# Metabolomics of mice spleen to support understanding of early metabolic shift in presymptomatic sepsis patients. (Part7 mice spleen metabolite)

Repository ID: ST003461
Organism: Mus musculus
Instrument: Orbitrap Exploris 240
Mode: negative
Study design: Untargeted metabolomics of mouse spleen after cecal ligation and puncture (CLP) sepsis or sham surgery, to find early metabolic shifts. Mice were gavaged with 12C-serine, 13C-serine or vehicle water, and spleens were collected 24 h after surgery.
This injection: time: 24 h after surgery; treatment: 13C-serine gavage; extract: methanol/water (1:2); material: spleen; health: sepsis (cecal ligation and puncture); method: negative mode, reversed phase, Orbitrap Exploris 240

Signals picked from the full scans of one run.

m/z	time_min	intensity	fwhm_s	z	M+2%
313.953	2.59	7.0e4	4	-	-
221.842	2.62	1.5e5	80	-	-
257.819	2.62	9.8e4	22	-	-
288.877	2.63	4.6e5	4	1	94
298.906	2.63	2.3e5	4	1	55
218.939	2.63	1.8e5	5	-	-
345.966	2.63	1.6e5	4	-	-
292.871	2.63	1.4e5	4	-	-
309.990	2.63	1.2e5	4	-	-
255.822	2.63	9.2e4	40	-	-
256.894	2.63	9.2e4	4	-	-
262.015	2.63	9.1e4	5	-	-
234.934	2.63	8.0e4	4	-	-
208.910	2.63	7.9e4	4	-	-
290.010	2.63	7.4e4	5	-	-
256.963	2.63	6.7e4	5	-	-
275.907	2.63	6.4e4	5	-	-
272.958	2.64	4.2e5	4	1	-
228.968	2.64	2.2e5	4	1	-
217.931	2.64	1.3e5	4	-	-
227.960	2.64	1.2e5	5	-	-
244.963	2.64	8.5e4	4	-	-
253.909	2.64	7.8e4	7	-	-
368.158	2.65	8.2e4	4	1	-
129.936	2.66	3.8e5	4	-	-
304.145	2.66	2.1e5	5	1	-
173.926	2.66	1.7e5	4	-	-
144.923	2.66	1.6e5	4	-	-
119.908	2.66	1.3e5	3	-	-
85.947	2.66	1.0e5	4	-	-
210.958	2.66	8.9e4	5	-	-
289.068	2.66	8.0e4	5	-	-
271.057	2.68	7.4e4	4	-	-
133.907	2.69	9.3e4	32	-	-
403.105	2.71	2.1e5	4	1	-
257.914	2.71	7.8e4	108	-	-
68.996	2.72	5.0e5	5	-	-
132.868	2.72	4.5e5	6	-	-
134.865	2.72	3.4e5	6	-	-
162.839	2.72	3.3e5	7	1	33
160.842	2.72	3.2e5	8	-	-
102.949	2.72	3.1e5	4	-	-
155.874	2.72	2.1e5	11	-	-
126.881	2.72	1.8e5	4	-	-
239.903	2.72	1.6e5	109	-	-
358.107	2.72	1.5e5	4	1	31
170.871	2.72	1.3e5	11	-	-
136.863	2.72	1.2e5	6	-	-
157.872	2.72	1.2e5	11	-	-
393.076	2.72	1.1e5	4	-	-
187.861	2.72	9.7e4	7	-	-
172.868	2.72	9.6e4	8	-	-
231.871	2.72	7.8e4	88	-	-
383.047	2.72	7.4e4	4	-	-
183.848	2.72	7.1e4	7	-	-
344.866	2.72	6.7e4	6	-	-
180.900	2.74	1.6e5	108	-	-
189.858	2.74	7.5e4	6	-	-
134.988	2.75	1.0e5	120	-	-
229.874	2.76	2.3e5	88	-	-
89.024	2.77	3.2e5	7	-	-
412.069	2.77	1.0e5	4	1	-
402.040	2.77	6.5e4	4	-	-
367.071	2.78	1.0e5	4	1	42
89.024	2.83	3.4e5	9	-	-
116.929	2.86	2.7e5	28	-	-
161.850	2.86	2.0e5	31	-	-
187.874	2.86	2.0e5	17	-	-
123.902	2.86	1.7e5	19	-	-
189.871	2.86	1.3e5	31	-	-
238.875	2.86	1.3e5	33	-	-
143.884	2.86	9.7e4	17	-	-
275.919	2.86	9.4e4	42	-	-
85.947	2.86	9.1e4	11	-	-
265.890	2.86	9.0e4	31	-	-
165.844	2.86	6.5e4	32	-	-
205.840	2.87	5.1e5	31	1	103
100.934	2.87	3.6e5	10	-	-
209.834	2.87	1.9e5	16	-	-
173.926	2.87	1.4e5	11	-	-
213.873	2.87	1.0e5	17	-	-
123.878	2.87	9.5e4	32	-	-
148.879	2.87	9.3e4	30	-	-
119.908	2.87	6.6e4	4	-	-
228.846	2.87	6.6e4	18	-	-
322.045	2.91	8.9e4	5	-	-
133.907	2.92	1.1e5	12	-	-
129.936	2.94	2.9e5	11	-	-
308.162	2.94	2.1e5	5	1	-
199.899	2.94	1.9e5	52	-	-
293.885	2.94	1.1e5	32	-	-
252.916	2.94	9.1e4	28	-	-
223.902	2.96	1.3e5	52	-	-
144.923	2.96	1.2e5	13	1	-
263.071	2.97	1.9e5	4	1	-
102.934	2.97	7.3e4	23	-	-
102.949	2.98	2.9e5	4	-	-
260.125	3.01	5.6e5	4	1	2
68.996	3.03	4.1e5	4	-	-
274.859	3.03	9.0e4	93	-	-
317.126	3.03	7.8e4	4	1	-
348.859	3.04	2.2e5	123	-	-
344.031	3.04	1.5e5	5	-	-
334.003	3.05	9.8e4	4	1	33
345.039	3.05	8.2e4	5	-	-
162.839	3.07	2.6e5	9	-	-
217.083	3.07	7.6e4	4	-	-
339.838	3.07	7.1e4	7	-	-
68.996	3.08	5.2e5	6	-	-
286.026	3.08	2.8e5	4	-	-
464.113	3.08	2.0e5	3	1	26
275.997	3.08	1.9e5	4	-	-
474.142	3.08	1.9e5	4	1	-
287.034	3.08	1.2e5	6	-	-
303.078	3.08	7.6e4	4	-	-
400.019	3.08	6.8e4	4	-	-
330.036	3.08	6.5e4	5	-	-
102.949	3.09	3.0e5	10	-	-
160.842	3.09	2.6e5	9	-	-
126.881	3.09	1.5e5	12	-	-
164.836	3.09	1.0e5	9	-	-
128.878	3.09	8.7e4	10	-	-
277.005	3.09	8.1e4	4	-	-
289.034	3.09	7.8e4	5	-	-
187.861	3.09	7.4e4	9	-	-
183.848	3.09	7.3e4	6	-	-
315.968	3.09	6.7e4	5	-	-
68.996	3.15	3.9e5	12	-	-
238.875	3.17	1.3e5	15	-	-
143.884	3.17	7.8e4	13	-	-
317.937	3.17	7.6e4	5	-	-
219.863	3.19	1.9e5	14	-	-
352.854	3.19	6.8e4	14	-	-
283.856	3.19	6.5e4	13	-	-
123.878	3.20	8.1e4	8	-	-
288.157	3.24	1.1e5	5	1	-
102.949	3.25	2.8e5	9	1	-
322.045	3.25	8.0e4	5	-	-
102.934	3.25	6.9e4	12	-	-
304.145	3.26	1.7e5	5	-	-
100.934	3.30	4.1e5	3	-	-
129.936	3.30	3.2e5	4	-	-
173.926	3.30	1.5e5	4	-	-
144.923	3.30	1.3e5	4	-	-
230.115	3.31	1.0e5	5	-	-
465.787	3.32	1.2e5	69	-	-
68.996	3.33	5.7e5	3	-	-
387.001	3.35	2.3e5	6	1	-
288.084	3.35	2.1e5	4	1	-
276.102	3.35	2.1e5	5	1	4
376.972	3.35	1.9e5	6	1	30
336.859	3.35	1.6e5	45	-	-
136.863	3.35	1.2e5	6	-	-
349.868	3.35	8.9e4	5	-	-
278.055	3.35	8.0e4	3	-	-
132.868	3.36	4.3e5	6	-	-
134.865	3.36	3.6e5	5	-	-
249.091	3.36	2.9e5	5	1	5
366.943	3.36	2.5e5	6	1	53
126.881	3.36	1.2e5	6	-	-
256.955	3.36	9.2e4	6	-	-
187.861	3.36	7.0e4	5	-	-
339.838	3.36	6.9e4	6	-	-
68.996	3.37	5.7e5	6	-	-
100.934	3.41	5.4e5	4	-	-
129.936	3.41	3.7e5	7	-	-
116.929	3.41	2.5e5	23	-	-
144.923	3.41	1.6e5	7	1	-
173.926	3.41	1.4e5	8	-	-
119.908	3.41	1.0e5	5	-	-
195.811	3.41	6.9e4	23	-	-
207.837	3.42	5.3e5	25	-	-
205.840	3.42	4.8e5	26	-	-
163.847	3.42	2.1e5	25	-	-
161.850	3.42	2.0e5	23	-	-
129.867	3.42	1.5e5	26	-	-
197.808	3.42	9.2e4	19	-	-
165.844	3.42	7.5e4	22	-	-
283.856	3.42	7.5e4	19	-	-
228.846	3.42	6.5e4	9	-	-
187.874	3.43	1.9e5	26	-	-
209.834	3.43	1.8e5	25	-	-
213.873	3.43	1.1e5	26	-	-
143.884	3.43	8.5e4	10	-	-
123.902	3.44	1.9e5	18	-	-
439.096	3.44	9.2e4	5	1	-
265.890	3.44	8.1e4	26	-	-
197.902	3.46	5.5e5	27	-	-
238.875	3.46	1.2e5	27	-	-
242.887	3.46	6.4e4	25	-	-
89.024	3.47	2.9e5	15	-	-
293.885	3.48	1.2e5	26	-	-
133.907	3.48	1.1e5	28	-	-
226.901	3.48	8.0e4	26	-	-
244.130	3.49	4.0e5	5	1	-
153.913	3.52	1.6e5	27	-	-
248.904	3.52	9.3e4	27	-	-
302.147	3.52	7.8e4	6	1	-
307.987	3.54	4.9e5	4	1	29
203.104	3.54	3.6e5	4	1	-
297.958	3.54	3.4e5	4	1	65
162.839	3.54	2.1e5	7	-	-
164.836	3.54	6.8e4	7	-	-
318.016	3.55	5.8e5	4	1	4
272.010	3.55	1.7e5	4	-	-
261.981	3.55	1.1e5	4	-	-
273.018	3.55	9.1e4	5	-	-
129.103	3.55	7.4e4	5	-	-
275.018	3.55	7.0e4	5	-	-
102.934	3.57	8.2e4	12	-	-
323.029	3.62	6.5e4	5	-	-
137.899	3.66	5.6e5	22	-	-
129.936	3.66	4.4e5	3	-	-
116.928	3.66	3.2e5	18	-	-
219.863	3.66	2.1e5	26	-	-
173.926	3.66	1.9e5	3	-	-
144.923	3.66	1.7e5	3	-	-
85.947	3.66	1.3e5	3	-	-
123.878	3.66	9.6e4	27	-	-
148.879	3.66	8.1e4	27	-	-
101.934	3.66	7.1e4	3	-	-
102.949	3.68	2.8e5	6	-	-
656.715	3.69	9.7e4	22	1	15
511.793	3.70	1.5e5	71	-	-
494.790	3.70	6.8e4	24	-	-
307.856	3.73	1.4e5	80	-	-
102.934	3.73	7.2e4	16	-	-
169.907	3.73	7.0e4	27	-	-
102.949	3.77	3.1e5	7	-	-
163.941	3.78	2.2e5	88	-	-
303.913	3.78	9.3e4	26	-	-
389.053	3.78	8.8e4	5	1	-
165.005	3.79	2.7e5	4	1	-
389.003	3.81	1.1e5	7	1	-
256.948	3.81	9.0e4	6	-	-
342.997	3.83	2.2e5	6	-	-
321.015	3.83	1.5e5	5	-	-
164.836	3.83	7.7e4	8	-	-
287.987	3.83	7.5e4	6	-	-
392.945	3.83	6.7e4	6	-	-
231.020	3.84	5.2e5	4	1	-
276.018	3.84	4.8e5	4	1	6
316.109	3.84	4.6e5	3	1	-
264.981	3.84	3.7e5	6	-	-
474.092	3.84	3.4e5	4	1	-
491.194	3.84	3.3e5	3	1	-
102.949	3.84	3.0e5	5	-	-
265.989	3.84	2.9e5	4	1	35
350.070	3.84	2.8e5	4	1	33
428.086	3.84	2.6e5	4	1	-
445.188	3.84	2.6e5	3	1	-
433.949	3.84	2.2e5	6	1	8
358.104	3.84	1.8e5	4	1	-
220.991	3.84	1.8e5	4	-	-
284.026	3.84	1.8e5	4	1	-
266.978	3.84	1.1e5	6	-	-
255.960	3.84	1.0e5	4	-	-
273.015	3.84	1.0e5	6	-	-
421.948	3.84	9.1e4	4	-	-
681.971	3.84	8.5e4	4	1	-
332.969	3.84	8.4e4	6	-	-
559.182	3.84	7.7e4	3	1	-
377.089	3.84	7.1e4	3	-	-
257.957	3.84	6.9e4	4	-	-
377.151	3.84	6.6e4	3	-	-
222.988	3.84	6.4e4	4	-	-
254.952	3.85	1.3e5	6	-	-
596.882	3.85	1.3e5	6	1	8
221.842	3.90	1.0e5	9	-	-
209.834	3.91	1.4e5	8	-	-
137.899	3.92	5.7e5	15	-	-
205.840	3.92	4.5e5	8	-	-
207.837	3.92	4.3e5	8	-	-
100.934	3.92	2.9e5	7	-	-
163.847	3.92	1.9e5	8	-	-
199.899	3.92	1.8e5	17	-	-
161.850	3.92	1.8e5	8	-	-
189.871	3.92	1.1e5	10	-	-
293.885	3.92	1.1e5	8	-	-
123.878	3.92	9.9e4	9	-	-
85.947	3.92	8.8e4	7	-	-
143.884	3.92	8.4e4	9	-	-
242.888	3.92	7.6e4	9	-	-
102.934	3.92	7.2e4	5	-	-
102.949	3.93	3.2e5	5	-	-
179.936	3.93	1.6e5	18	-	-
511.793	3.93	1.4e5	18	-	-
656.715	3.93	9.0e4	8	1	19
252.916	3.93	7.8e4	10	-	-
169.907	3.93	6.7e4	10	-	-
187.874	3.95	1.8e5	9	-	-
153.913	3.95	1.8e5	10	-	-
219.863	3.95	1.7e5	9	-	-
129.867	3.95	1.6e5	9	-	-
213.873	3.95	9.9e4	9	-	-
226.901	3.95	7.0e4	17	-	-
220.909	3.95	6.6e4	10	-	-
338.859	3.97	7.2e4	16	-	-
294.110	4.00	1.5e5	6	1	-
102.949	4.01	3.4e5	13	1	-
304.869	4.01	2.1e5	123	-	-
332.031	4.02	2.0e5	4	1	-
353.060	4.02	1.5e5	5	1	-
331.078	4.02	1.5e5	4	-	-
444.011	4.02	1.4e5	5	1	-
241.083	4.02	1.2e5	5	-	-
399.065	4.02	1.2e5	5	1	-
606.945	4.02	9.4e4	5	1	-
277.041	4.02	7.8e4	5	-	-
380.224	4.03	3.3e5	4	1	-
275.044	4.03	2.4e5	5	-	-
426.230	4.03	2.2e5	4	1	-
286.081	4.03	2.0e5	5	1	11
322.003	4.03	1.5e5	4	-	-
427.183	4.03	1.3e5	4	-	-
494.218	4.03	1.1e5	4	1	-
379.218	4.03	1.1e5	3	-	-
276.052	4.03	9.8e4	4	-	-
265.015	4.03	9.2e4	4	-	-
311.974	4.03	8.7e4	5	-	-
189.040	4.03	8.2e4	4	-	-
294.088	4.03	7.4e4	5	-	-
160.842	4.04	2.5e5	8	-	-
162.839	4.04	2.2e5	9	-	-
126.881	4.04	1.6e5	8	-	-
284.066	4.04	1.5e5	4	-	-
128.878	4.04	9.8e4	8	-	-
172.868	4.04	9.7e4	10	-	-
187.861	4.04	8.3e4	9	-	-
132.868	4.05	4.0e5	20	-	-
134.865	4.05	3.2e5	20	-	-
136.910	4.05	1.6e5	12	-	-
136.863	4.05	1.2e5	20	-	-
219.845	4.09	1.5e5	16	-	-
129.936	4.12	4.1e5	3	1	-
116.929	4.12	2.9e5	32	-	-
144.923	4.12	2.0e5	3	-	-
173.926	4.12	1.8e5	3	-	-
123.902	4.12	1.8e5	30	-	-
223.902	4.12	1.3e5	6	-	-
85.947	4.12	1.2e5	3	-	-
238.875	4.12	1.2e5	6	-	-
265.890	4.12	1.1e5	5	-	-
293.885	4.12	1.1e5	5	-	-
303.913	4.12	9.9e4	6	-	-
213.873	4.12	9.8e4	6	-	-
248.904	4.12	9.7e4	6	-	-
275.919	4.12	9.2e4	6	-	-
91.912	4.12	8.4e4	18	-	-
101.934	4.12	7.1e4	3	-	-
101.941	4.13	2.1e5	48	-	-
233.931	4.13	1.7e5	119	-	-
143.935	4.13	1.4e5	60	-	-
158.908	4.13	7.1e4	6	-	-
102.934	4.13	7.0e4	83	-	-
213.918	4.13	6.8e4	3	-	-
264.981	4.14	3.6e5	4	-	-
342.997	4.14	2.5e5	3	-	-
389.003	4.14	1.3e5	3	-	-
254.952	4.14	1.3e5	5	-	-
266.978	4.14	1.3e5	3	-	-
596.882	4.14	1.2e5	3	1	-
287.987	4.14	8.7e4	2	-	-
256.949	4.14	7.5e4	3	-	-
292.000	4.14	7.2e4	3	-	-
332.969	4.14	7.1e4	3	-	-
185.057	4.14	6.4e4	6	-	-
321.015	4.15	2.3e5	9	1	-
273.015	4.15	1.1e5	8	-	-
377.089	4.15	9.5e4	7	-	-
166.051	4.15	9.2e4	5	-	-
370.161	4.15	7.2e4	3	-	-
103.920	4.16	1.2e5	7	-	-
681.971	4.16	1.2e5	7	-	-
578.190	4.16	8.3e4	3	-	-
358.103	4.17	4.1e5	6	1	-
433.948	4.17	3.8e5	7	1	7
89.024	4.17	3.5e5	17	1	-
852.300	4.17	3.1e5	5	1	12
220.991	4.17	3.0e5	7	-	-
255.960	4.17	2.3e5	6	-	-
404.109	4.17	2.0e5	6	1	-
314.114	4.17	9.0e4	6	-	-
387.943	4.17	8.0e4	7	-	-
256.031	4.17	7.4e4	5	-	-
565.043	4.17	6.5e4	4	1	-
284.026	4.19	5.5e5	5	1	8
350.070	4.19	4.9e5	6	-	-
377.151	4.19	4.2e5	5	1	-
559.181	4.19	2.7e5	6	1	-
519.038	4.19	2.6e5	4	1	10
317.021	4.19	2.3e5	4	1	-
363.107	4.19	2.2e5	4	1	30
462.240	4.19	2.2e5	4	1	-
351.078	4.19	2.2e5	4	1	31
481.165	4.19	2.2e5	4	1	28
489.199	4.19	2.0e5	5	1	-
130.087	4.19	1.9e5	4	-	-
232.028	4.19	1.9e5	5	-	-
219.983	4.19	1.7e5	5	-	-
